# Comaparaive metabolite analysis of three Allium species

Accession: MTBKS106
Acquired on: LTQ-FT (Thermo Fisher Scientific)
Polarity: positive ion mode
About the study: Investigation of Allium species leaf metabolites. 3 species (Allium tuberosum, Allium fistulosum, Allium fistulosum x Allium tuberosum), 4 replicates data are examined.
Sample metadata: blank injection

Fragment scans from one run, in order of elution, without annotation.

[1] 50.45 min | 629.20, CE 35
629.34 = 182
611.50 = 613
610.51 = 999
597.27 = 114
596.35 = 107
593.24 = 144
592.47 = 206
591.20 = 265
587.30 = 196
586.40 = 123
584.38 = 135
583.41 = 129
566.27 = 109
536.65 = 89
447.51 = 90
437.33 = 165
427.69 = 109
417.32 = 128
416.42 = 105
415.42 = 110
372.04 = 109
352.07 = 99

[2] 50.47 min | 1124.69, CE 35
1107.73 = 18
1106.70 = 207
1105.78 = 168
1096.68 = 42
1095.62 = 16
1067.68 = 67
1066.66 = 999
1065.66 = 679
1062.70 = 16
1038.67 = 34
1037.70 = 23
995.60 = 63
994.59 = 54
949.75 = 12
898.46 = 15
864.46 = 20
863.55 = 14

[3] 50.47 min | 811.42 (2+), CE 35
1222.67 = 63
1221.53 = 56
1166.69 = 34
1165.52 = 113
1164.53 = 142
1066.50 = 38
1065.49 = 83
994.38 = 39
801.67 = 54
794.01 = 55
793.13 = 61
788.95 = 39
788.09 = 172
737.48 = 194
736.56 = 999
728.62 = 31
727.74 = 44
722.60 = 128
680.51 = 252
679.80 = 260
666.54 = 86
665.89 = 80

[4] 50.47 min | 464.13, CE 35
464.06 = 32
454.48 = 87
446.39 = 84
445.30 = 141
418.21 = 42
308.27 = 50
235.91 = 37
227.11 = 49
225.09 = 39
213.18 = 32
212.33 = 41
211.08 = 91
210.03 = 130
209.15 = 741
208.16 = 206
207.06 = 128
196.03 = 69
195.05 = 999
194.06 = 230
193.12 = 289
192.27 = 110
179.20 = 53

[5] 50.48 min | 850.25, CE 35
832.73 = 81
831.53 = 717
830.58 = 650
814.58 = 670
813.68 = 133
592.68 = 51
576.81 = 58
553.40 = 87
518.65 = 53
502.90 = 248
445.06 = 204
428.93 = 185
371.09 = 204
355.11 = 999
341.01 = 172
325.11 = 123
296.75 = 55
281.15 = 354
267.09 = 157
265.01 = 65
251.03 = 81
248.99 = 53

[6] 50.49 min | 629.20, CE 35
612.80 = 118
611.34 = 701
610.50 = 999
597.17 = 195
593.48 = 190
592.51 = 269
591.74 = 99
587.70 = 114
579.00 = 76
572.67 = 70
569.20 = 69
568.41 = 66
558.41 = 140
553.64 = 85
525.62 = 74
515.44 = 79
453.62 = 78
444.54 = 96
436.38 = 82
429.39 = 63
415.33 = 305
370.98 = 71

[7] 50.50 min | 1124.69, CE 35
1107.67 = 14
1106.69 = 260
1105.68 = 58
1096.66 = 33
1095.80 = 12
1067.63 = 54
1066.65 = 999
1065.66 = 278
1062.63 = 12
1038.66 = 32
1037.64 = 13
995.67 = 77
994.57 = 23
899.51 = 11
864.60 = 22
863.59 = 11

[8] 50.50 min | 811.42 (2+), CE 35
1222.66 = 52
1221.55 = 44
1166.62 = 27
1165.60 = 104
1164.52 = 154
1066.51 = 41
1065.48 = 63
994.42 = 40
801.62 = 58
794.15 = 53
793.27 = 70
788.92 = 50
788.09 = 143
737.49 = 205
736.58 = 999
728.27 = 26
723.08 = 62
722.36 = 79
680.86 = 73
680.10 = 465
667.05 = 31
666.08 = 109

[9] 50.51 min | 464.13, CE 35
454.91 = 65
445.26 = 187
436.43 = 40
426.60 = 40
420.32 = 53
417.36 = 57
319.02 = 34
316.15 = 49
279.90 = 71
227.01 = 66
226.11 = 33
212.84 = 36
210.94 = 143
209.97 = 79
209.00 = 796
208.08 = 268
207.05 = 85
196.20 = 44
195.12 = 999
194.07 = 354
193.10 = 477
192.00 = 90

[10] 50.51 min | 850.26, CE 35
832.56 = 65
831.53 = 289
830.61 = 550
814.55 = 519
813.83 = 208
576.59 = 54
561.42 = 26
553.73 = 43
502.86 = 219
445.02 = 226
429.01 = 196
371.82 = 25
371.00 = 235
355.06 = 999
341.02 = 159
325.13 = 61
296.87 = 52
281.16 = 317
267.11 = 169
265.14 = 46
251.11 = 68
249.17 = 30

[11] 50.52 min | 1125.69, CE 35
1107.66 = 174
1106.71 = 263
1106.10 = 26
1097.76 = 25
1096.62 = 37
1068.61 = 24
1067.63 = 618
1066.69 = 999
1065.98 = 160
1063.65 = 16
1039.72 = 26
1038.69 = 42
996.63 = 44
995.64 = 78
994.62 = 12
949.61 = 11
900.64 = 11
899.63 = 20
898.84 = 10
882.40 = 10
864.55 = 21

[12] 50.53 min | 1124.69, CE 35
1107.74 = 17
1106.62 = 251
1105.62 = 143
1096.67 = 39
1095.65 = 25
1067.63 = 74
1066.60 = 999
1065.66 = 645
1062.73 = 13
1038.63 = 37
1037.66 = 29
995.61 = 60
994.59 = 60
949.71 = 15
899.66 = 17
898.49 = 12
881.51 = 10
864.59 = 19
863.56 = 24

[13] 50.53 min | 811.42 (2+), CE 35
1222.60 = 67
1221.58 = 113
1166.55 = 41
1165.56 = 185
1164.56 = 231
1066.56 = 68
1065.56 = 91
994.42 = 58
801.76 = 107
793.58 = 88
792.98 = 45
789.10 = 84
788.10 = 251
737.97 = 41
737.07 = 954
736.33 = 999
727.72 = 71
722.68 = 215
680.98 = 149
680.11 = 748
666.53 = 118
665.81 = 115

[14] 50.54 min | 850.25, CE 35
832.15 = 137
831.39 = 402
830.56 = 623
814.53 = 776
813.67 = 183
592.62 = 51
576.76 = 52
576.10 = 33
553.71 = 74
518.90 = 79
502.92 = 190
444.97 = 133
429.13 = 163
371.07 = 332
355.11 = 999
341.15 = 159
327.17 = 42
325.22 = 101
296.99 = 31
281.16 = 374
267.15 = 109
265.01 = 37

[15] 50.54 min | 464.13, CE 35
454.44 = 43
446.51 = 109
445.45 = 194
419.28 = 31
386.38 = 33
267.39 = 52
238.25 = 36
226.93 = 91
213.08 = 44
210.98 = 166
210.00 = 93
209.12 = 965
208.16 = 378
207.10 = 107
197.23 = 37
195.93 = 37
195.07 = 999
193.99 = 344
193.06 = 361
192.34 = 72
191.18 = 76
178.10 = 46

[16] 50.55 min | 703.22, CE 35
686.35 = 129
685.31 = 999
684.48 = 313
667.51 = 357
666.64 = 335
665.96 = 191
553.17 = 69
503.26 = 137
445.84 = 276
444.88 = 509
430.09 = 424
429.02 = 513
371.93 = 175
370.94 = 370
356.08 = 128
355.05 = 195
341.09 = 242
314.89 = 87
296.98 = 175
281.04 = 117
267.11 = 132
223.05 = 110

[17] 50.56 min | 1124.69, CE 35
1107.67 = 18
1106.64 = 229
1105.64 = 61
1096.66 = 36
1067.71 = 62
1066.62 = 999
1065.67 = 295
1038.51 = 41
1037.49 = 13
995.64 = 83
994.61 = 30
949.65 = 14
899.63 = 19
864.47 = 19
863.46 = 12

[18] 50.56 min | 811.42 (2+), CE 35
1222.57 = 76
1221.49 = 85
1166.53 = 52
1165.51 = 156
1164.50 = 255
1066.53 = 71
1065.49 = 135
994.34 = 62
801.75 = 127
794.07 = 74
793.16 = 119
789.11 = 80
788.11 = 294
737.91 = 69
737.07 = 845
736.35 = 999
727.87 = 81
722.57 = 192
680.98 = 150
680.05 = 777
666.52 = 95
665.78 = 117

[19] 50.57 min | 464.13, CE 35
464.22 = 30
446.47 = 128
445.40 = 148
442.25 = 37
427.26 = 52
401.26 = 39
337.18 = 57
260.99 = 45
235.11 = 35
226.96 = 65
225.96 = 35
224.79 = 48
210.95 = 142
210.07 = 76
209.04 = 999
208.12 = 215
207.27 = 146
196.00 = 36
195.13 = 921
194.03 = 354
193.04 = 436
192.17 = 41

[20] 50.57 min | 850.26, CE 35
832.56 = 36
831.59 = 406
830.61 = 500
814.68 = 418
813.97 = 374
576.65 = 48
570.71 = 36
561.25 = 33
547.95 = 42
518.97 = 95
502.94 = 239
444.97 = 273
429.00 = 256
370.95 = 206
355.08 = 999
341.02 = 204
339.18 = 35
324.99 = 93
281.09 = 400
267.14 = 238
251.05 = 102
249.08 = 34

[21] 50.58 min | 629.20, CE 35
613.31 = 145
612.37 = 127
611.41 = 999
610.40 = 793
609.60 = 157
602.42 = 122
597.44 = 737
596.72 = 189
593.69 = 129
592.69 = 537
591.42 = 203
583.62 = 166
582.47 = 164
564.19 = 167
516.47 = 151
455.59 = 113
445.99 = 138
436.97 = 115
428.90 = 342
415.19 = 244
411.11 = 125
355.30 = 111

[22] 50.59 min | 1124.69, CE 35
1107.66 = 16
1106.72 = 224
1105.81 = 142
1096.63 = 29
1095.67 = 16
1067.60 = 66
1066.63 = 999
1065.67 = 552
1062.86 = 16
1061.69 = 12
1038.65 = 41
1037.58 = 15
995.61 = 67
994.62 = 46
949.63 = 11
899.55 = 13
898.54 = 15
864.64 = 19
863.51 = 18

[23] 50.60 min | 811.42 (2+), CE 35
1222.55 = 52
1221.60 = 60
1165.51 = 104
1164.57 = 163
1066.48 = 39
1065.46 = 78
994.54 = 39
802.12 = 51
793.96 = 38
793.13 = 73
788.99 = 40
788.15 = 180
737.55 = 141
736.62 = 999
728.09 = 48
723.55 = 32
722.60 = 126
680.98 = 81
680.09 = 493
666.51 = 61
665.75 = 71
456.19 = 26

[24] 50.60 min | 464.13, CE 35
454.65 = 100
446.48 = 116
445.46 = 124
436.46 = 51
418.27 = 44
417.42 = 48
377.26 = 29
336.23 = 40
227.10 = 55
213.21 = 34
211.12 = 191
210.08 = 73
208.99 = 897
208.10 = 264
207.16 = 104
196.13 = 35
195.02 = 999
193.99 = 297
193.02 = 305
192.12 = 45
178.20 = 30
151.14 = 30

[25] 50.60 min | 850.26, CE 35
832.83 = 45
831.90 = 140
831.27 = 333
830.38 = 215
814.76 = 548
814.04 = 380
576.51 = 102
553.34 = 49
518.86 = 63
502.85 = 265
445.02 = 275
429.04 = 243
371.07 = 310
355.10 = 999
341.15 = 244
327.03 = 43
325.09 = 70
298.65 = 33
281.21 = 345
267.05 = 185
251.07 = 60
248.97 = 33

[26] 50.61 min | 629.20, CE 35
628.83 = 134
620.21 = 96
611.49 = 748
610.61 = 999
600.42 = 101
598.45 = 117
597.38 = 349
596.31 = 109
592.47 = 341
591.17 = 263
587.54 = 143
583.47 = 119
575.36 = 138
557.37 = 136
554.52 = 175
547.32 = 98
487.35 = 94
472.36 = 102
432.60 = 115
415.17 = 278
386.35 = 97
319.07 = 126

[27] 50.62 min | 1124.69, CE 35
1107.72 = 15
1106.65 = 254
1105.65 = 118
1096.71 = 35
1095.65 = 21
1067.62 = 76
1066.63 = 999
1065.63 = 540
1062.66 = 14
1038.68 = 39
1037.73 = 26
995.58 = 76
994.59 = 50
899.63 = 13
898.59 = 12
864.57 = 14
863.57 = 20

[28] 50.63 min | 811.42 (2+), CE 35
1222.56 = 44
1221.62 = 56
1166.57 = 31
1165.52 = 96
1164.56 = 154
1066.44 = 44
1065.44 = 69
994.45 = 43
801.83 = 63
793.66 = 77
792.83 = 27
788.95 = 43
788.14 = 198
737.49 = 164
736.57 = 999
727.81 = 38
722.59 = 121
681.06 = 78
680.09 = 502
667.07 = 29
666.13 = 131
308.26 = 29

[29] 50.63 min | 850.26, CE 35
832.29 = 148
831.27 = 480
830.39 = 345
814.50 = 905
813.69 = 146
576.57 = 141
575.62 = 44
518.76 = 86
502.87 = 233
444.95 = 293
429.04 = 250
415.11 = 47
370.98 = 258
355.06 = 999
341.04 = 162
327.11 = 51
325.16 = 100
297.05 = 54
281.08 = 392
266.91 = 239
251.07 = 69
249.12 = 53

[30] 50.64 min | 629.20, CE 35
612.50 = 214
611.39 = 999
610.44 = 842
609.68 = 163
601.58 = 171
597.09 = 242
593.36 = 424
592.42 = 237
591.38 = 446
584.29 = 237
568.47 = 153
565.30 = 197
544.25 = 210
517.17 = 151
514.69 = 200
496.33 = 140
464.84 = 185
416.10 = 284
415.15 = 244
371.77 = 190
314.99 = 151
300.26 = 204

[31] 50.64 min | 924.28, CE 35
905.55 = 110
892.75 = 41
888.52 = 399
887.34 = 78
867.47 = 37
850.47 = 36
841.97 = 36
707.34 = 38
659.55 = 37
652.97 = 37
576.80 = 43
518.94 = 73
444.91 = 187
429.05 = 999
370.82 = 108
355.18 = 459
341.01 = 352
325.11 = 215
297.47 = 37
281.09 = 137
267.13 = 73
265.07 = 57

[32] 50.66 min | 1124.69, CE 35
1107.67 = 14
1106.67 = 245
1105.66 = 76
1096.72 = 28
1095.83 = 12
1067.62 = 57
1066.63 = 999
1065.66 = 346
1062.81 = 16
1038.63 = 34
1037.61 = 13
995.56 = 63
994.50 = 29
899.54 = 16
864.57 = 18
863.47 = 14

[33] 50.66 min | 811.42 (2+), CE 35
1222.56 = 53
1221.62 = 73
1166.53 = 32
1165.58 = 90
1164.52 = 141
1066.55 = 41
1065.51 = 70
994.45 = 24
802.12 = 61
794.14 = 54
793.19 = 72
788.61 = 155
787.82 = 104
737.48 = 225
736.58 = 999
728.62 = 37
723.00 = 77
722.38 = 58
681.07 = 97
680.13 = 523
666.50 = 84
665.75 = 36

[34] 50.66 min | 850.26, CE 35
832.43 = 70
831.46 = 407
830.38 = 391
814.50 = 720
813.37 = 143
803.64 = 42
576.35 = 42
548.11 = 72
518.73 = 66
502.74 = 198
445.03 = 195
429.13 = 252
428.46 = 43
415.03 = 58
371.03 = 213
355.01 = 999
341.13 = 241
325.10 = 135
281.17 = 317
267.00 = 146
251.15 = 83
249.02 = 43

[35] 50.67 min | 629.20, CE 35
611.86 = 467
611.22 = 314
610.47 = 999
609.08 = 89
597.07 = 453
593.57 = 128
592.41 = 494
591.52 = 331
587.14 = 85
584.47 = 100
582.95 = 300
571.57 = 91
569.45 = 91
548.68 = 100
481.28 = 114
478.07 = 82
474.44 = 86
437.30 = 155
424.48 = 101
418.46 = 89
415.35 = 436
397.05 = 87

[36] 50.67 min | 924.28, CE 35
905.49 = 101
888.54 = 423
887.66 = 77
879.58 = 34
877.11 = 71
831.03 = 44
787.51 = 30
726.32 = 28
695.74 = 35
665.42 = 38
650.65 = 155
518.59 = 75
502.98 = 59
444.89 = 237
429.07 = 999
385.00 = 57
371.08 = 118
355.11 = 475
341.10 = 302
324.94 = 157
280.99 = 177
267.15 = 95

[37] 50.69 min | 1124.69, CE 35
1107.68 = 18
1106.67 = 316
1105.67 = 91
1096.61 = 32
1095.61 = 14
1067.60 = 68
1066.68 = 999
1065.83 = 536
1062.78 = 17
1038.67 = 43
1037.68 = 19
995.59 = 98
994.60 = 42
949.63 = 16
899.58 = 16
898.57 = 13
864.43 = 23
863.54 = 21

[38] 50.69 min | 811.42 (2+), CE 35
1222.68 = 40
1221.54 = 65
1166.55 = 31
1165.57 = 93
1164.56 = 149
1066.51 = 33
1065.49 = 73
994.43 = 33
801.70 = 73
793.17 = 84
788.66 = 114
787.91 = 126
737.57 = 169
736.62 = 999
727.79 = 59
723.05 = 73
722.37 = 77
681.08 = 90
680.09 = 425
667.06 = 25
666.08 = 120
308.17 = 26

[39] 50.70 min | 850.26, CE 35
832.78 = 37
831.67 = 268
830.54 = 267
814.36 = 958
812.45 = 24
576.55 = 127
519.20 = 22
518.52 = 52
502.86 = 231
444.94 = 253
428.99 = 236
371.00 = 217
355.06 = 999
341.14 = 131
326.86 = 24
325.18 = 103
296.93 = 50
281.16 = 508
267.07 = 239
265.06 = 32
250.96 = 110
249.10 = 34

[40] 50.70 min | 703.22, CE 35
686.28 = 161
685.37 = 999
684.76 = 305
667.60 = 560
666.65 = 631
665.09 = 135
503.24 = 123
445.91 = 605
444.92 = 674
430.14 = 420
429.06 = 654
371.92 = 248
370.92 = 473
356.14 = 206
355.08 = 305
342.08 = 175
340.93 = 131
315.26 = 98
314.47 = 105
281.11 = 150
267.09 = 133
223.04 = 118

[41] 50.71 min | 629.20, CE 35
611.38 = 999
610.32 = 808
597.33 = 624
596.31 = 188
592.99 = 522
591.51 = 302
583.56 = 336
582.35 = 152
575.28 = 99
549.78 = 184
487.16 = 103
465.43 = 144
415.33 = 220
414.68 = 130
403.57 = 116
390.05 = 98
389.23 = 104
385.23 = 129
355.22 = 146
327.19 = 100
315.13 = 133
221.17 = 113

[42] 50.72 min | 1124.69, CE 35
1107.70 = 15
1106.67 = 248
1105.67 = 140
1096.72 = 33
1095.83 = 22
1067.68 = 55
1066.64 = 999
1065.63 = 616
1062.77 = 16
1038.62 = 36
1037.66 = 21
995.63 = 59
994.58 = 55
899.57 = 13
898.43 = 12
864.54 = 19
863.58 = 17

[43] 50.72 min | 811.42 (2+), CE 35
1222.64 = 52
1221.52 = 60
1166.64 = 33
1165.55 = 93
1164.55 = 159
1066.63 = 45
1065.48 = 77
995.49 = 32
994.36 = 37
801.98 = 37
793.50 = 88
788.60 = 117
787.86 = 94
737.50 = 197
736.58 = 999
727.56 = 63
723.49 = 37
722.60 = 121
681.00 = 101
680.08 = 488
671.11 = 25
666.04 = 158

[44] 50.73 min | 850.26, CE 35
832.51 = 63
831.48 = 363
830.56 = 571
814.51 = 793
813.90 = 96
813.25 = 80
576.83 = 145
518.92 = 105
503.12 = 140
502.51 = 62
445.02 = 321
428.88 = 212
371.00 = 290
355.04 = 999
341.05 = 227
325.12 = 78
284.72 = 34
281.14 = 433
267.15 = 235
265.13 = 54
251.00 = 87
248.94 = 34

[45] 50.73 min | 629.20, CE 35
613.73 = 133
611.45 = 999
610.36 = 961
600.35 = 133
598.38 = 143
597.31 = 971
596.45 = 267
593.46 = 282
592.31 = 625
591.38 = 320
557.00 = 160
529.84 = 165
478.97 = 233
455.65 = 118
429.08 = 167
416.37 = 112
415.62 = 260
414.86 = 423
384.35 = 123
315.07 = 220
309.21 = 168
281.03 = 146

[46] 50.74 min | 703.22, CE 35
686.34 = 185
685.39 = 999
684.59 = 282
667.68 = 451
666.46 = 408
553.53 = 176
503.32 = 208
462.86 = 85
445.94 = 631
444.80 = 477
430.08 = 488
429.10 = 469
372.02 = 179
370.96 = 305
356.09 = 185
354.99 = 188
342.02 = 125
341.07 = 220
282.09 = 190
281.01 = 233
267.12 = 88
223.15 = 101

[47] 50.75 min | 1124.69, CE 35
1107.66 = 21
1106.65 = 291
1105.64 = 80
1096.70 = 34
1095.64 = 16
1067.61 = 98
1066.63 = 999
1065.74 = 429
1062.77 = 19
1038.63 = 42
1037.68 = 10
995.65 = 79
994.64 = 40
949.66 = 14
899.50 = 17
864.63 = 20

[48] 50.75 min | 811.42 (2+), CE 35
1222.60 = 41
1221.61 = 74
1166.60 = 28
1165.51 = 102
1164.54 = 136
1066.52 = 38
1065.50 = 65
995.48 = 30
994.48 = 33
801.62 = 48
794.10 = 52
793.09 = 68
788.93 = 39
788.08 = 181
737.56 = 161
736.61 = 999
728.07 = 41
723.52 = 32
722.65 = 112
681.03 = 109
680.09 = 497
666.06 = 134

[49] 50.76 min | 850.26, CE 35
832.45 = 83
831.52 = 246
830.57 = 496
814.64 = 596
813.64 = 187
576.77 = 91
553.55 = 44
548.13 = 47
518.79 = 65
502.87 = 233
444.93 = 242
429.03 = 243
370.97 = 221
355.14 = 999
341.08 = 194
325.07 = 78
297.05 = 50
281.13 = 309
267.05 = 230
265.15 = 53
251.14 = 103
249.06 = 47

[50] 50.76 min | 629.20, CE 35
612.40 = 109
611.38 = 999
610.43 = 725
599.46 = 114
598.37 = 291
597.17 = 989
596.53 = 243
593.45 = 309
592.45 = 394
591.47 = 487
583.01 = 178
546.18 = 165
527.59 = 107
508.45 = 132
468.67 = 108
436.14 = 132
429.49 = 175
417.48 = 112
416.30 = 134
415.04 = 432
371.93 = 121
271.09 = 128

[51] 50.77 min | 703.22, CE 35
686.28 = 93
685.26 = 999
684.30 = 100
667.44 = 577
666.42 = 268
665.26 = 98
529.94 = 66
503.23 = 240
445.93 = 302
444.96 = 354
430.05 = 455
428.97 = 314
371.97 = 152
370.93 = 232
356.12 = 113
355.07 = 183
342.04 = 129
341.11 = 166
315.14 = 64
281.02 = 153
223.21 = 69
207.05 = 115

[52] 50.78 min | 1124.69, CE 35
1107.63 = 13
1106.68 = 245
1105.63 = 63
1096.74 = 34
1095.92 = 12
1067.59 = 61
1066.65 = 999
1065.68 = 278
1062.71 = 11
1038.65 = 30
1037.77 = 11
995.64 = 64
994.61 = 22
949.64 = 13
899.60 = 13
898.78 = 10
864.58 = 25

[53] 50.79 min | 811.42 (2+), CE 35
1222.62 = 78
1221.65 = 122
1166.52 = 81
1165.54 = 197
1164.55 = 242
1066.50 = 79
1065.49 = 114
994.44 = 73
801.64 = 91
793.62 = 160
789.14 = 94
788.17 = 273
737.92 = 72
737.06 = 923
736.35 = 999
728.16 = 91
723.62 = 76
722.67 = 218
681.04 = 176
680.10 = 892
667.05 = 59
666.07 = 199

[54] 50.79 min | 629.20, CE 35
612.21 = 80
611.33 = 774
610.42 = 999
598.15 = 167
597.32 = 544
596.61 = 94
593.15 = 304
592.44 = 107
591.50 = 163
585.26 = 127
583.33 = 94
582.27 = 138
571.55 = 140
570.51 = 114
489.38 = 100
463.19 = 91
437.16 = 111
416.12 = 87
415.15 = 276
400.98 = 84
371.12 = 134
271.04 = 150

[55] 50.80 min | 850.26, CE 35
832.45 = 34
831.64 = 297
830.58 = 524
814.85 = 345
814.24 = 461
813.31 = 62
576.67 = 104
518.92 = 44
502.91 = 212
444.97 = 203
428.96 = 195
371.02 = 241
355.12 = 999
341.15 = 211
327.03 = 49
325.10 = 96
296.87 = 43
281.11 = 333
267.14 = 185
265.03 = 34
251.04 = 51
249.05 = 30

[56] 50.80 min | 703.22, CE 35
686.43 = 91
685.34 = 999
684.51 = 151
667.45 = 535
666.48 = 368
529.22 = 102
503.18 = 186
446.08 = 531
444.99 = 419
430.15 = 593
429.07 = 459
372.03 = 240
371.03 = 328
355.99 = 156
355.03 = 208
342.11 = 175
341.13 = 195
281.99 = 117
281.15 = 134
267.02 = 137
223.09 = 130
207.15 = 104

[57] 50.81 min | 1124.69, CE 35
1107.75 = 15
1106.67 = 270
1105.63 = 72
1096.63 = 41
1095.69 = 10
1067.61 = 79
1066.65 = 999
1065.75 = 416
1062.66 = 13
1038.60 = 44
1037.66 = 16
995.59 = 68
994.56 = 33
949.70 = 12
899.55 = 16
864.43 = 20
863.46 = 17

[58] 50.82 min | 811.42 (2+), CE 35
1222.61 = 40
1221.47 = 70
1166.57 = 39
1165.57 = 116
1164.49 = 150
1066.45 = 40
1065.51 = 62
994.43 = 32
801.66 = 35
793.60 = 68
789.31 = 26
788.51 = 123
787.85 = 62
737.58 = 151
736.61 = 999
727.96 = 37
723.64 = 35
722.69 = 118
680.51 = 271
679.82 = 256
666.06 = 105
308.28 = 25

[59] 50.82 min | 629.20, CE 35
629.21 = 112
612.53 = 156
611.54 = 983
610.51 = 999
598.31 = 165
597.21 = 600
596.34 = 141
593.25 = 176
592.25 = 590
591.14 = 202
582.09 = 90
539.35 = 97
530.37 = 108
516.22 = 146
494.29 = 104
436.45 = 163
415.11 = 198
399.24 = 106
381.00 = 100
366.25 = 97
235.16 = 91
220.97 = 96

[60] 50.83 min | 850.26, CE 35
833.13 = 37
832.01 = 131
831.31 = 423
830.51 = 578
814.45 = 786
813.49 = 71
576.48 = 83
554.09 = 52
553.35 = 127
518.77 = 74
502.98 = 210
444.90 = 312
429.06 = 287
371.08 = 292
355.04 = 999
341.15 = 181
324.96 = 77
298.84 = 39
296.79 = 81
281.13 = 415
267.08 = 240
249.11 = 50

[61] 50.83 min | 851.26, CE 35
833.25 = 151
832.48 = 150
831.69 = 78
815.66 = 256
814.88 = 470
814.27 = 367
813.57 = 94
804.20 = 55
592.76 = 68
579.00 = 55
548.73 = 80
502.94 = 186
444.94 = 176
428.96 = 165
370.98 = 177
356.13 = 206
355.06 = 999
342.11 = 59
340.99 = 192
282.20 = 63
281.12 = 407
267.16 = 186

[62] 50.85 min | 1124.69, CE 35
1107.78 = 17
1106.66 = 221
1105.74 = 98
1096.66 = 35
1095.65 = 11
1067.77 = 59
1066.66 = 999
1065.64 = 367
1062.70 = 18
1038.71 = 27
1037.82 = 18
995.63 = 70
994.58 = 32
949.76 = 15
898.61 = 11
864.47 = 23
863.57 = 12

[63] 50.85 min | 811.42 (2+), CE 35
1222.52 = 64
1221.59 = 130
1166.62 = 59
1165.56 = 164
1164.59 = 249
1065.54 = 118
994.53 = 51
801.78 = 70
794.11 = 62
793.23 = 74
789.11 = 77
788.10 = 307
737.97 = 64
737.02 = 999
736.34 = 807
723.10 = 124
722.49 = 122
681.04 = 120
680.13 = 850
666.53 = 114
665.92 = 155
308.21 = 50
